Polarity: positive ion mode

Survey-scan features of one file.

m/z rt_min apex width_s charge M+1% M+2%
706.709 17.37 9.2e1 6 - - -
431.341 17.37 8.4e1 11 - - -
553.448 17.37 8.3e1 5 - - -
456.443 17.37 7.8e1 5 - - -
917.684 17.37 6.9e1 5 - - -
935.718 17.37 5.9e1 5 - - -
833.246 17.37 5.8e1 8 - - -
619.591 17.38 1.6e2 8 - - -
467.429 17.38 1.5e2 6 - - -
647.616 17.38 1.4e2 7 - - -
541.455 17.38 1.2e2 6 - - -
865.635 17.38 1.0e2 5 - - -
661.648 17.38 1.0e2 4 - - -
616.464 17.38 9.0e1 7 - - -
433.358 17.38 7.5e1 3 - - -
698.623 17.39 1.6e2 4 - - -
726.642 17.39 1.2e2 5 - - -
710.626 17.39 1.1e2 5 - - -
659.517 17.39 9.6e1 5 - - -
460.390 17.39 8.4e1 6 - - -
381.322 17.39 8.2e1 5 - - -
338.344 17.39 7.8e1 6 - - -
862.690 17.39 6.1e1 4 - - -
514.526 17.39 6.1e1 7 - - -
479.436 17.39 1.6e2 9 - - -
491.428 17.39 1.5e2 9 - - -
821.594 17.39 1.4e2 5 - - -
655.575 17.39 1.2e2 4 - - -
488.411 17.39 1.2e2 4 - - -
555.565 17.39 8.9e1 15 - - -
782.684 17.39 6.7e1 4 - - -
830.652 17.39 5.5e1 4 - - -
799.641 17.39 5.2e1 5 - - -
385.353 17.39 5.0e1 4 - - -
447.369 17.40 1.2e2 16 - - -
474.401 17.40 1.2e2 39 - - -
665.677 17.40 1.0e2 6 - - -
455.428 17.40 8.4e1 4 - - -
786.632 17.40 7.9e1 5 - - -
758.591 17.40 6.9e1 9 - - -
402.305 17.40 6.0e1 5 - - -
515.428 17.41 1.3e2 9 - - -
730.708 17.41 7.3e1 4 - - -
441.422 17.41 6.9e1 3 - - -
751.532 17.41 6.8e1 3 - - -
663.643 17.42 1.4e2 4 - - -
417.319 17.42 1.2e2 3 - - -
682.608 17.42 1.1e2 3 - - -
638.553 17.42 1.0e2 10 - - -
354.296 17.42 7.5e1 16 - - -
653.675 17.42 7.4e1 11 - - -
719.704 17.42 5.7e1 4 - - -
291.262 17.42 5.4e1 7 - - -
921.721 17.42 5.1e1 4 - - -
547.489 17.43 1.7e2 3 - - -
599.522 17.43 1.6e2 25 - - -
680.657 17.43 1.6e2 5 - - -
777.572 17.43 1.5e2 5 - - -
637.639 17.43 1.3e2 10 - - -
437.382 17.43 1.2e2 8 - - -
583.592 17.43 1.2e2 4 - - -
426.405 17.43 9.3e1 26 - - -
695.580 17.43 8.3e1 7 - - -
497.390 17.43 7.1e1 4 - - -
418.338 17.43 6.9e1 19 - - -
734.562 17.43 6.8e1 5 - - -
595.592 17.44 1.6e2 6 - - -
515.434 17.44 1.3e2 7 - - -
657.574 17.44 1.3e2 3 - - -
489.418 17.44 1.3e2 3 - - -
497.476 17.44 1.2e2 6 - - -
611.625 17.44 1.0e2 19 - - -
644.498 17.44 9.2e1 2 - - -
749.537 17.44 8.3e1 4 - - -
703.681 17.44 7.3e1 3 - - -
743.591 17.44 6.5e1 4 - - -
382.344 17.44 5.8e1 8 - - -
495.469 17.44 1.6e2 7 - - -
649.635 17.44 1.5e2 13 - - -
703.556 17.44 1.0e2 5 - - -
609.508 17.44 9.5e1 5 - - -
691.691 17.44 8.9e1 7 - - -
456.455 17.44 8.3e1 3 - - -
768.665 17.44 7.4e1 4 - - -
904.722 17.44 7.2e1 5 - - -
406.339 17.44 6.7e1 23 - - -
392.312 17.44 6.5e1 6 - - -
533.366 17.44 5.9e1 3 - - -
528.559 17.44 5.0e1 6 - - -
907.710 17.44 4.7e1 3 - - -
545.472 17.45 1.6e2 8 - - -
599.531 17.45 1.5e2 4 - - -
672.631 17.45 1.4e2 5 - - -
792.575 17.45 1.3e2 2 - - -
689.529 17.45 1.2e2 8 - - -
499.399 17.45 1.1e2 4 - - -
665.668 17.45 1.0e2 9 - - -
653.545 17.45 9.2e1 8 - - -
617.483 17.45 8.5e1 5 - - -
446.354 17.45 8.3e1 6 - - -
